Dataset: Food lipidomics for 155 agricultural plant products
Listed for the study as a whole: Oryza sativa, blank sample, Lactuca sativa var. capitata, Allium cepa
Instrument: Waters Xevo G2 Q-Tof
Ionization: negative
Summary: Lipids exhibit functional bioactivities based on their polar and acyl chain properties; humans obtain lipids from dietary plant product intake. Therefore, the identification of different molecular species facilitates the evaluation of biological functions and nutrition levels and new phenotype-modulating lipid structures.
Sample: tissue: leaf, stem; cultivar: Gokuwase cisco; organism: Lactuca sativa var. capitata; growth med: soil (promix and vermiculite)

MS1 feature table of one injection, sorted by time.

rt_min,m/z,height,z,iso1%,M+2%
12.72,123.059,2.3e2,-,-,-
12.72,162.839,2.1e2,-,-,-
12.72,148.052,1.7e2,-,-,-
12.72,699.490,1.6e2,-,-,-
12.73,219.846,2.5e2,-,-,-
12.73,670.457,3.3e2,-,-,-
12.74,791.403,4.6e2,-,-,-
12.74,769.432,3.0e2,-,-,-
12.74,815.389,2.1e2,-,-,-
12.75,694.456,5.5e2,-,-,-
12.75,691.436,4.7e2,-,-,-
12.75,182.834,2.0e2,-,-,-
12.75,157.931,1.4e2,-,-,-
12.75,732.440,1.6e2,-,-,-
12.76,669.455,6.2e2,-,-,-
12.76,791.416,2.6e2,-,-,-
12.76,692.432,2.4e2,-,-,-
12.76,793.426,2.7e2,-,-,-
12.76,761.431,2.0e2,-,-,-
12.77,137.013,3.2e2,-,-,-
12.77,694.447,6.4e2,-,-,-
12.77,320.712,4.0e2,-,-,-
12.77,197.810,2.4e2,-,-,-
12.77,174.957,1.9e2,-,-,-
12.78,226.898,1.7e2,-,-,-
12.79,182.836,1.7e2,-,-,-
12.80,189.857,2.8e2,-,-,-
12.80,174.959,1.5e2,-,-,-
12.80,791.435,2.0e2,-,-,-
12.81,769.418,2.6e2,-,-,-
12.81,195.815,1.6e2,-,-,-
12.82,120.058,2.1e2,-,-,-
12.83,699.485,1.7e2,-,-,-
12.83,257.816,1.5e2,-,-,-
12.83,672.472,6.5e2,-,-,-
12.83,219.846,2.6e2,-,-,-
12.84,669.444,6.3e2,-,-,-
12.84,106.044,2.2e2,-,-,-
12.85,141.870,1.8e2,-,-,-
12.85,320.722,3.0e2,-,-,-
12.85,322.713,2.7e2,-,-,-
12.85,136.055,1.8e2,-,-,-
12.86,144.878,3.7e2,-,-,-
12.86,142.879,2.0e2,-,-,-
12.87,160.842,6.1e2,-,-,-
12.88,162.838,6.8e2,-,-,-
12.88,670.448,3.0e2,-,-,-
12.88,164.841,2.1e2,-,-,-
12.89,696.459,5.8e2,-,-,-
12.89,694.440,3.3e2,-,-,-
12.89,691.436,3.0e2,-,-,-
12.89,134.034,2.1e2,-,-,-
12.89,182.833,1.7e2,-,-,-
12.90,697.472,2.9e2,-,-,-
12.90,146.963,2.7e2,-,-,-
12.90,144.884,2.0e2,-,-,-
12.90,322.721,2.3e2,-,-,-
12.90,106.041,4.0e2,-,-,-
12.90,142.882,2.3e2,-,-,-
12.91,673.475,1.5e2,-,-,-
12.92,669.452,4.0e2,-,-,-
12.92,123.058,2.4e2,-,-,-
12.92,162.839,3.6e2,-,-,-
12.93,130.966,3.1e2,-,-,-
12.93,182.839,4.7e2,-,-,-
12.93,691.444,1.8e2,-,-,-
12.94,693.453,4.9e2,-,-,-
12.95,322.717,4.3e2,-,-,-
12.95,137.035,1.9e2,-,-,-
12.95,132.866,2.3e2,-,-,-
12.95,187.858,2.1e2,-,-,-
12.96,182.919,4.7e2,-,-,-
12.96,697.483,3.3e2,-,-,-
12.96,146.964,3.0e2,-,-,-
12.96,324.713,2.5e2,-,-,-
12.96,320.717,3.0e2,-,-,-
12.97,136.047,1.7e2,-,-,-
12.97,694.458,2.5e2,-,-,-
12.97,189.859,2.1e2,-,-,-
12.97,222.787,1.8e2,-,-,-
12.98,695.463,4.8e2,-,-,-
12.98,164.835,2.4e2,-,-,-
12.98,324.708,2.3e2,-,-,-
12.98,106.037,2.5e2,-,-,-
12.98,318.931,3.1e2,-,-,-
12.98,672.479,1.9e2,-,-,-
12.99,164.930,1.8e2,-,-,-
13.00,210.946,5.1e2,-,-,-
13.00,130.968,3.4e2,-,-,-
13.00,109.045,4.8e2,-,-,-
13.00,137.010,3.5e2,-,-,-
13.00,697.483,3.4e2,-,-,-
13.00,146.936,1.9e2,-,-,-
13.01,304.914,3.4e2,-,-,-
13.01,318.926,3.3e2,-,-,-
13.01,144.880,2.4e2,-,-,-
13.02,695.454,4.6e2,-,-,-
13.02,172.868,2.0e2,-,-,-
13.02,109.040,6.4e2,-,-,-
13.02,189.862,2.0e2,-,-,-
13.03,693.451,3.2e2,-,-,-
13.03,160.841,4.1e2,-,-,-
13.03,669.452,2.4e2,-,-,-
13.04,146.963,4.0e2,-,-,-
13.04,322.717,2.9e2,-,-,-
13.04,134.034,2.5e2,-,-,-
13.04,137.008,2.2e2,-,-,-
13.05,695.468,5.5e2,-,-,-
13.05,691.422,1.7e2,-,-,-
13.05,219.842,1.8e2,-,-,-
13.06,120.056,1.7e2,-,-,-
13.06,210.953,2.0e2,-,-,-
13.06,130.964,1.8e2,-,-,-
13.06,102.950,1.6e2,-,-,-
13.08,160.842,3.3e2,-,-,-
13.08,112.989,3.2e2,-,-,-
13.08,123.051,3.0e2,-,-,-
13.08,671.466,3.5e2,1,35,-
13.08,320.718,3.4e2,-,-,-
13.08,162.842,3.1e2,-,-,-
13.08,320.890,1.7e2,-,-,-
13.10,136.862,2.3e2,-,-,-
13.11,162.839,3.0e2,-,-,-
13.11,180.904,1.8e2,-,-,-
13.11,180.839,6.7e2,-,-,-
13.11,219.843,2.4e2,-,-,-
13.12,134.866,4.6e2,-,-,-
13.12,134.035,2.0e2,-,-,-
13.12,205.934,2.0e2,-,-,-
13.13,123.057,1.6e2,-,-,-
13.13,210.954,2.6e2,-,-,-
13.14,137.011,4.1e2,-,-,-
13.14,160.837,2.3e2,-,-,-
13.15,693.439,3.1e2,-,-,-
13.15,322.713,2.3e2,-,-,-
13.15,146.939,2.1e2,-,-,-
13.16,174.956,6.5e2,-,-,-
13.16,109.044,4.2e2,-,-,-
13.16,180.843,4.0e2,-,-,-
13.16,136.858,3.7e2,-,-,-
13.16,142.884,1.5e2,-,-,-
13.17,123.059,1.8e2,-,-,-
13.17,137.005,1.5e2,-,-,-
13.17,178.973,1.5e2,-,-,-
13.18,109.041,5.0e2,-,-,-
13.18,102.951,1.6e2,-,-,-
13.18,278.744,2.2e2,-,-,-
13.18,203.934,2.1e2,-,-,-
13.18,187.858,1.7e2,-,-,-
13.18,136.912,1.6e2,-,-,-
13.18,144.883,1.6e2,-,-,-
13.19,230.984,1.6e2,-,-,-
13.19,134.036,2.3e2,-,-,-
13.19,166.913,1.7e2,-,-,-
13.20,139.898,2.4e2,-,-,-
13.21,322.711,2.7e2,-,-,-
13.21,174.960,4.2e2,-,-,-
13.22,320.714,3.1e2,-,-,-
13.22,171.956,2.1e2,-,-,-
13.22,166.905,2.0e2,-,-,-
13.22,102.948,1.9e2,-,-,-
13.23,109.040,5.2e2,-,-,-
13.23,184.922,2.8e2,-,-,-
13.23,223.796,1.5e2,-,-,-
13.24,189.860,2.4e2,-,-,-
13.24,234.759,1.9e2,-,-,-
13.25,180.842,5.6e2,-,-,-
13.25,166.909,3.4e2,-,-,-
13.25,280.821,1.6e2,-,-,-
13.25,212.895,1.5e2,-,-,-
13.26,137.011,2.4e2,-,-,-
13.26,160.843,1.7e2,-,-,-
13.27,252.999,2.0e2,-,-,-
13.27,203.941,2.5e2,-,-,-
13.27,232.767,3.6e2,-,-,-
13.28,184.919,4.0e2,-,-,-
13.28,123.059,2.4e2,-,-,-
13.28,280.815,1.9e2,-,-,-
13.28,230.979,1.8e2,-,-,-
13.29,322.717,4.1e2,-,-,-
13.29,693.452,2.2e2,-,-,-
13.29,278.823,2.1e2,-,-,-
13.29,221.798,1.9e2,-,-,-
13.29,276.737,3.2e2,-,-,-
13.29,234.765,3.1e2,-,-,-
13.29,210.899,2.3e2,-,-,-
13.30,224.955,2.1e2,-,-,-
13.30,251.995,1.5e2,-,-,-
13.30,166.908,2.9e2,-,-,-
13.30,206.975,2.4e2,-,-,-
13.30,171.956,2.0e2,-,-,-
13.31,121.041,2.0e2,-,-,-
13.31,228.979,3.9e2,-,-,-
13.31,130.968,3.1e2,-,-,-
13.32,278.742,2.6e2,-,-,-
13.32,210.948,2.0e2,-,-,-
13.32,146.940,2.4e2,-,-,-
13.33,184.923,4.1e2,-,-,-
13.33,212.895,3.0e2,-,-,-
13.33,168.904,2.4e2,-,-,-
